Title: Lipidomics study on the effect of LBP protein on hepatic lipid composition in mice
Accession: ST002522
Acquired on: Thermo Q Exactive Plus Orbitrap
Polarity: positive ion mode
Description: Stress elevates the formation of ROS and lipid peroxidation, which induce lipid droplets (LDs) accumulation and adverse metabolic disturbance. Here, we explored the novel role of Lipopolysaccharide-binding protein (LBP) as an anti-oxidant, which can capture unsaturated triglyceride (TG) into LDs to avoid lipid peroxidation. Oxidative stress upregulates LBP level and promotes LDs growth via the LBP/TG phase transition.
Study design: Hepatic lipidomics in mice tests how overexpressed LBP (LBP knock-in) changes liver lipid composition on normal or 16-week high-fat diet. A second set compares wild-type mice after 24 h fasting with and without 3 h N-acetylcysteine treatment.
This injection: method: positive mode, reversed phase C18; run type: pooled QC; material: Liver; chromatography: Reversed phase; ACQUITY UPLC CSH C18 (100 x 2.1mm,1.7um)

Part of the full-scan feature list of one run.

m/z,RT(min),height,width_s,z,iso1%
1503.018,15.63,3.8e5,7,-,-
821.666,15.65,3.0e6,9,1,67
941.802,15.65,2.5e6,9,-,-
954.757,15.65,1.8e6,6,1,67
618.622,15.65,8.6e5,5,-,-
926.723,15.65,6.0e5,11,-,-
1005.761,15.65,5.6e5,7,-,-
951.732,15.65,4.2e5,7,-,-
1519.038,15.67,2.1e6,15,1,78
764.577,15.67,4.2e5,24,-,-
996.803,15.69,9.3e6,6,1,62
973.729,15.69,6.8e6,6,1,76
871.683,15.69,3.1e6,13,-,-
999.746,15.69,1.1e6,5,-,-
1052.868,15.69,8.7e5,6,-,-
1038.853,15.69,7.6e5,6,1,95
242.190,15.69,7.3e5,7,-,-
624.510,15.69,5.9e5,11,-,-
242.441,15.69,4.4e5,7,-,-
1421.949,15.69,3.8e5,6,-,-
847.681,15.71,5.9e6,8,1,61
864.768,15.71,5.5e6,6,1,55
854.726,15.71,4.1e6,9,1,65
960.862,15.71,3.1e6,6,1,63
974.878,15.71,2.9e6,6,1,66
1416.995,15.71,2.4e6,8,1,77
1447.963,15.71,2.3e6,7,1,78
860.735,15.71,2.3e6,8,1,60
944.827,15.71,1.8e6,8,1,58
882.751,15.71,1.4e6,14,-,-
829.715,15.71,9.6e5,29,-,-
948.856,15.71,8.7e5,9,1,46
863.655,15.71,7.9e5,8,-,-
873.765,15.71,6.8e5,7,-,-
932.818,15.71,6.4e5,7,-,-
591.501,15.71,5.6e5,7,-,-
931.812,15.71,5.0e5,6,-,-
482.407,15.71,3.9e5,9,-,-
1443.010,15.73,1.2e7,9,1,91
573.490,15.73,4.7e6,11,1,39
1425.983,15.73,3.5e6,9,1,84
873.757,15.73,1.0e6,10,-,-
547.474,15.73,9.9e5,9,-,-
986.878,15.73,7.2e5,7,1,68
281.248,15.73,5.0e5,59,-,-
916.799,15.75,8.6e6,9,1,77
752.679,15.75,2.3e6,6,1,68
223.189,15.75,1.2e6,11,-,-
1026.852,15.75,8.1e5,5,1,73
235.686,15.75,7.4e5,4,-,-
1012.838,15.75,7.3e5,5,-,-
229.144,15.75,6.9e5,208,-,-
1473.978,15.77,8.9e6,11,1,88
1000.806,15.77,7.2e6,6,1,69
972.792,15.77,3.8e6,6,-,-
962.822,15.77,2.9e6,7,1,56
976.835,15.77,2.9e6,7,1,80
223.182,15.77,1.6e6,7,-,-
223.433,15.77,1.1e6,7,-,-
877.789,15.77,9.7e5,5,-,-
223.439,15.77,7.1e5,6,-,-
618.520,15.77,5.7e5,7,-,-
1002.856,15.79,5.8e6,8,1,57
988.837,15.79,5.8e6,7,1,75
1020.806,15.79,3.9e6,6,1,92
229.686,15.79,3.6e6,9,-,-
939.828,15.79,3.5e6,17,-,-
778.694,15.79,2.6e6,10,1,62
229.936,15.79,2.5e6,11,-,-
229.693,15.79,2.2e6,9,-,-
939.687,15.79,1.7e6,17,1,89
899.780,15.79,1.6e6,16,-,-
369.353,15.79,1.6e6,15,-,-
229.944,15.79,1.5e6,7,-,-
943.814,15.79,1.4e6,18,-,-
934.783,15.79,1.2e6,11,-,-
367.251,15.79,1.0e6,8,-,-
928.820,15.79,9.5e5,5,-,-
367.502,15.79,7.3e5,8,-,-
314.269,15.79,4.9e5,23,-,-
886.752,15.81,9.2e6,7,1,65
804.710,15.81,4.0e6,8,1,50
966.760,15.81,1.7e6,5,-,-
339.290,15.81,1.2e6,6,-,-
969.833,15.81,9.0e5,6,-,-
1553.121,15.81,7.2e5,8,1,144
367.265,15.81,5.5e5,8,-,-
685.207,15.81,5.0e5,100,-,-
627.537,15.83,5.3e6,9,1,48
932.772,15.83,3.6e6,7,1,68
912.762,15.83,2.8e6,7,1,84
950.815,15.83,1.7e6,6,-,-
617.516,15.83,8.9e5,12,-,-
253.217,15.83,4.1e5,11,-,-
1014.853,15.85,5.5e6,6,1,76
269.227,15.85,5.4e6,10,1,22
1478.015,15.85,5.2e6,7,1,79
880.742,15.85,5.2e6,12,1,68
1028.869,15.85,4.6e6,6,1,87
236.189,15.85,3.7e6,6,-,-
383.332,15.85,2.8e6,357,-,-
942.811,15.85,2.5e6,13,-,-
236.440,15.85,2.3e6,6,-,-
236.197,15.85,2.2e6,5,2,29
965.704,15.85,1.9e6,7,-,-
236.448,15.85,1.4e6,8,-,-
293.212,15.85,5.7e5,105,-,-
949.729,15.87,8.9e6,11,1,62
625.522,15.87,2.9e6,10,1,53
930.758,15.87,2.8e6,5,1,72
1499.995,15.87,2.0e6,11,1,92
830.726,15.89,1.2e7,8,1,59
956.774,15.89,2.7e6,7,1,60
300.146,15.89,7.4e5,19,-,-
1230.360,15.91,5.8e6,5,1,115
863.695,15.91,4.4e6,5,1,49
1229.348,15.91,3.2e6,5,-,-
242.190,15.91,3.1e6,4,2,29
1022.819,15.91,2.3e6,6,1,49
1244.366,15.91,1.4e6,5,1,93
867.782,15.91,8.8e5,8,-,-
328.322,15.91,7.1e5,208,-,-
938.779,15.92,2.5e6,12,1,84
999.746,15.92,2.2e6,4,-,-
1521.055,15.92,1.4e6,7,1,105
623.506,15.92,1.4e6,18,-,-
952.836,15.94,6.6e6,16,1,78
898.774,15.94,6.6e6,19,-,-
217.182,15.94,4.3e6,16,-,-
217.433,15.94,2.6e6,16,-,-
217.189,15.94,2.0e6,17,-,-
217.439,15.94,1.3e6,19,-,-
217.108,15.94,5.6e5,11,-,-
880.744,15.96,7.8e6,4,-,-
938.827,15.96,6.4e6,5,-,-
872.759,15.96,4.9e6,17,-,-
928.735,15.96,2.2e6,10,1,43
889.671,15.96,2.2e6,9,1,69
778.695,15.96,1.9e6,5,-,-
210.929,15.96,1.1e6,6,-,-
228.106,15.96,6.4e5,17,-,-
847.683,15.98,1.0e7,5,1,67
802.768,15.98,6.6e6,5,1,58
758.742,15.98,4.8e6,5,1,55
784.758,15.98,2.6e6,3,-,-
740.679,15.98,2.5e6,4,-,-
210.678,15.98,2.0e6,5,-,-
913.812,15.98,1.9e6,4,-,-
863.654,15.98,1.4e6,4,-,-
210.684,15.98,1.2e6,19,-,-
1750.418,15.98,1.2e6,5,-,-
1725.409,15.98,1.1e6,4,-,-
1484.046,15.98,8.9e5,4,-,-
518.408,15.98,8.8e5,9,-,-
210.935,15.98,6.0e5,18,-,-
915.687,15.99,4.1e6,11,1,53
836.737,15.99,3.3e6,6,1,57
925.795,15.99,2.1e6,22,-,-
887.712,15.99,1.1e6,4,-,-
1776.431,15.99,9.6e5,9,-,-
894.840,16.01,3.6e6,6,1,57
797.666,16.01,3.4e6,6,1,64
937.726,16.01,1.4e6,4,-,-
953.746,16.01,1.3e6,8,-,-
279.160,16.01,9.4e5,221,-,-
861.697,16.01,8.9e5,6,-,-
267.196,16.01,6.1e5,114,-,-
823.681,16.03,1.0e7,5,1,59
876.805,16.03,3.0e6,4,1,43
941.701,16.03,2.1e6,10,1,87
718.820,16.03,2.0e6,4,1,63
862.792,16.03,1.8e6,5,1,61
859.756,16.03,1.7e6,4,-,-
960.800,16.03,1.3e6,20,-,-
1752.434,16.03,7.7e5,6,-,-
1700.403,16.03,7.5e5,5,-,-
549.489,16.03,7.5e5,5,-,-
888.807,16.05,7.2e6,6,1,66
902.819,16.05,6.4e6,6,1,60
866.784,16.05,4.4e6,5,-,-
547.474,16.05,4.4e6,9,1,41
204.678,16.05,3.9e6,6,-,-
204.684,16.05,2.2e6,7,-,-
204.929,16.05,2.1e6,6,-,-
1427.998,16.05,1.7e6,9,1,103
521.459,16.05,1.7e6,6,-,-
849.769,16.05,1.3e6,4,-,-
204.935,16.05,1.3e6,5,-,-
997.808,16.06,1.0e7,8,-,-
301.546,16.06,3.9e6,11,-,-
1475.994,16.06,3.7e6,9,1,105
1419.009,16.06,1.3e6,6,1,123
1449.980,16.06,1.2e6,9,-,-
578.525,16.06,1.1e6,5,-,-
964.838,16.08,9.9e6,15,1,75
223.686,16.08,7.4e6,15,-,-
975.746,16.08,6.9e6,4,1,54
1445.027,16.08,6.9e6,8,1,90
918.815,16.08,6.8e6,9,-,-
919.818,16.08,6.8e6,5,-,-
